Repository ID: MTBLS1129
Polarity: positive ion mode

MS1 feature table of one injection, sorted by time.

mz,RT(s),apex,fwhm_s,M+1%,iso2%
471.248,142,3.1e3,3,-,-
588.560,142,5.8e3,3,-,-
471.046,142,5.6e3,2,-,-
510.215,142,3.4e3,2,-,-
256.954,142,3.2e3,11,-,-
302.927,142,2.9e3,88,-,-
350.175,142,6.0e3,3,56,-
386.626,142,5.3e3,2,37,-
577.262,143,9.2e3,2,29,-
297.167,143,3.7e3,2,-,-
475.255,143,3.6e3,3,68,-
301.073,143,3.0e3,32,-,-
114.091,143,1.6e4,2,-,-
475.503,143,3.8e3,3,-,-
371.627,143,1.2e4,2,35,-
704.296,143,1.1e4,2,35,-
438.256,143,7.5e3,2,41,-
435.234,143,6.2e3,2,37,-
351.729,143,5.5e3,2,-,-
435.484,143,4.8e3,2,-,-
236.999,143,4.8e3,8,-,-
292.505,143,4.7e3,2,56,-
220.023,143,2.9e3,5,-,-
437.761,144,5.2e3,2,-,-
431.228,144,4.8e3,2,-,-
304.132,144,4.7e3,2,-,-
525.285,144,3.7e3,2,76,-
248.088,144,3.4e3,3,-,-
692.377,144,5.5e3,2,63,-
518.257,144,3.9e3,3,-,-
452.934,144,2.9e3,3,92,-
346.219,144,6.2e3,3,-,-
261.143,145,1.1e4,3,-,-
513.253,145,7.0e3,2,45,-
372.548,145,6.3e3,2,69,-
442.894,145,4.5e3,2,-,-
389.543,145,4.4e3,2,66,-
547.622,146,6.5e3,2,86,-
218.977,146,5.2e3,3,-,-
423.750,146,4.4e3,2,42,-
477.221,146,3.0e3,2,67,-
464.571,146,1.3e4,2,70,-
160.076,146,3.6e3,2,-,-
475.915,146,5.3e3,2,76,-
321.130,146,3.9e3,2,-,-
686.316,147,2.0e4,2,44,15
362.636,147,1.3e4,2,35,-
381.607,147,4.6e3,2,-,-
400.555,147,4.5e3,2,94,-
339.204,147,3.9e3,1,-,-
300.199,147,3.2e3,2,-,-
155.154,147,6.1e3,2,-,-
504.931,147,5.7e3,3,84,-
586.290,147,4.0e3,2,48,-
278.027,147,3.1e3,5,-,-
406.554,147,9.1e3,3,48,-
272.936,147,7.9e3,3,-,-
609.328,147,4.1e3,2,-,-
419.207,147,3.2e3,3,-,-
480.279,148,5.6e3,3,97,-
471.534,148,4.1e3,1,-,-
255.942,148,1.3e4,2,-,-
274.965,148,3.1e3,6,-,-
474.239,148,3.0e3,3,67,-
118.122,148,6.7e3,33,-,-
319.135,148,4.7e3,3,-,-
548.282,148,4.2e3,2,52,-
355.929,148,3.6e3,3,-,-
458.586,149,1.4e4,2,-,-
341.118,149,3.8e3,2,-,-
301.120,149,8.9e3,4,17,-
370.216,149,7.2e3,3,-,-
384.772,149,3.9e3,2,43,-
477.561,149,3.3e3,2,-,-
370.209,149,9.9e3,2,55,-
554.808,149,6.3e3,3,55,-
509.755,149,4.6e3,2,-,-
505.260,149,3.6e3,3,78,-
174.022,150,1.5e4,2,9,-
327.522,150,1.1e4,1,62,-
760.878,150,1.1e4,3,82,-
279.092,150,8.1e3,11,-,-
340.171,150,5.3e3,1,-,-
417.747,150,4.3e3,2,54,-
514.914,150,3.4e3,2,-,-
771.867,150,3.1e3,3,103,-
334.172,150,3.1e3,2,45,-
532.890,150,3.0e3,2,90,-
520.243,150,1.4e4,3,79,-
379.710,150,5.6e3,2,-,-
363.176,150,4.6e3,2,41,-
779.854,150,4.6e3,2,83,-
445.241,151,1.1e4,2,85,-
380.218,151,4.4e3,3,54,-
501.769,151,3.4e3,3,72,-
198.940,151,2.1e4,2,-,-
318.879,151,1.5e4,2,-,-
188.918,151,1.2e4,2,-,-
273.954,151,1.1e4,9,-,-
151.034,151,9.8e3,122,-,-
120.079,151,9.4e3,1,-,-
280.094,151,8.9e3,2,-,-
100.111,151,7.5e3,1,-,-
77.038,151,7.1e3,1,-,-
231.904,151,6.0e3,3,-,-
192.939,151,5.5e3,3,-,-
275.983,151,3.1e3,2,-,-
167.013,151,2.1e4,128,-,-
255.945,151,1.6e4,10,-,-
585.374,151,1.2e4,2,-,-
218.974,151,5.3e3,10,-,-
293.194,151,5.1e3,2,-,-
274.968,151,3.3e3,3,-,-
236.073,152,4.6e3,4,-,-
523.235,152,1.0e4,2,-,-
392.681,152,8.2e3,2,-,-
517.774,152,6.5e3,2,57,-
392.926,152,6.3e3,2,-,-
437.753,152,8.1e3,2,-,-
765.366,152,7.0e3,2,98,-
396.872,152,6.2e3,3,61,-
456.726,152,4.6e3,2,45,-
304.822,152,4.6e3,2,-,-
295.126,152,3.3e3,2,-,-
420.922,152,3.1e3,2,70,-
588.777,153,1.4e4,2,40,-
396.877,153,6.5e3,3,58,-
598.266,153,4.6e3,2,-,-
588.526,153,1.1e4,2,83,-
177.949,153,5.6e3,2,-,-
784.366,153,4.8e3,2,108,-
416.218,153,4.7e3,2,70,-
560.258,153,3.4e3,2,87,-
598.518,153,3.2e3,2,-,-
447.225,153,8.5e3,2,51,-
365.158,153,6.0e3,2,-,-
130.159,153,5.4e3,8,-,-
374.205,154,4.4e3,3,41,-
147.035,154,3.9e3,17,-,-
282.907,154,3.4e3,3,-,-
492.142,154,5.1e3,2,-,-
282.903,154,3.7e3,5,-,-
302.929,154,2.9e3,3,-,-
126.991,155,5.9e3,48,-,-
547.761,155,4.5e3,2,64,-
169.045,155,4.5e3,88,-,-
154.004,155,3.7e3,101,-,-
372.219,155,4.4e3,3,40,-
89.507,155,3.8e3,130,-,-
278.024,155,2.9e3,4,-,-
424.908,155,7.1e3,3,-,-
580.293,155,3.7e3,3,-,-
537.320,155,3.1e3,2,68,-
256.954,155,3.0e3,4,-,-
246.170,156,6.8e3,1,-,-
471.757,156,6.8e3,2,60,-
257.979,156,5.7e3,5,-,-
363.159,156,5.5e3,3,-,-
385.145,156,5.5e3,2,-,-
522.276,156,4.9e3,3,-,-
565.104,156,4.2e3,2,-,-
565.305,156,3.5e3,3,-,-
139.018,156,9.5e3,154,-,-
363.163,156,5.7e3,2,-,-
129.978,156,5.0e3,235,-,-
394.852,156,4.7e3,2,-,-
621.326,156,1.3e4,2,-,-
993.504,156,8.3e3,3,-,-
660.775,156,6.4e3,3,-,-
660.913,156,6.2e3,2,-,-
660.633,156,5.7e3,2,-,-
770.568,156,5.6e3,2,98,-
661.060,156,4.2e3,3,-,-
621.069,156,4.0e3,3,-,-
621.818,156,3.4e3,2,-,-
679.070,156,3.4e3,2,-,-
771.066,156,3.4e3,2,-,-
660.490,156,3.0e3,2,-,-
827.920,156,2.1e4,2,128,-
710.363,156,1.9e4,3,-,-
621.450,156,1.3e4,2,-,-
709.651,156,1.2e4,2,43,-
710.515,156,1.1e4,3,-,-
621.196,156,9.1e3,2,64,-
827.754,156,8.9e3,2,84,-
621.573,156,8.3e3,2,-,-
993.698,156,7.5e3,2,-,-
834.409,156,6.9e3,2,81,-
993.906,156,6.0e3,2,-,-
770.731,156,5.8e3,2,-,-
834.244,156,5.7e3,2,117,-
460.843,156,5.3e3,2,-,-
715.504,156,4.6e3,2,-,-
494.025,156,4.0e3,2,62,-
994.102,156,3.8e3,2,-,-
542.003,156,3.6e3,2,-,-
442.859,156,3.3e3,3,-,-
578.304,156,3.1e3,2,-,-
448.190,157,1.8e4,2,70,-
207.148,157,1.4e4,2,14,-
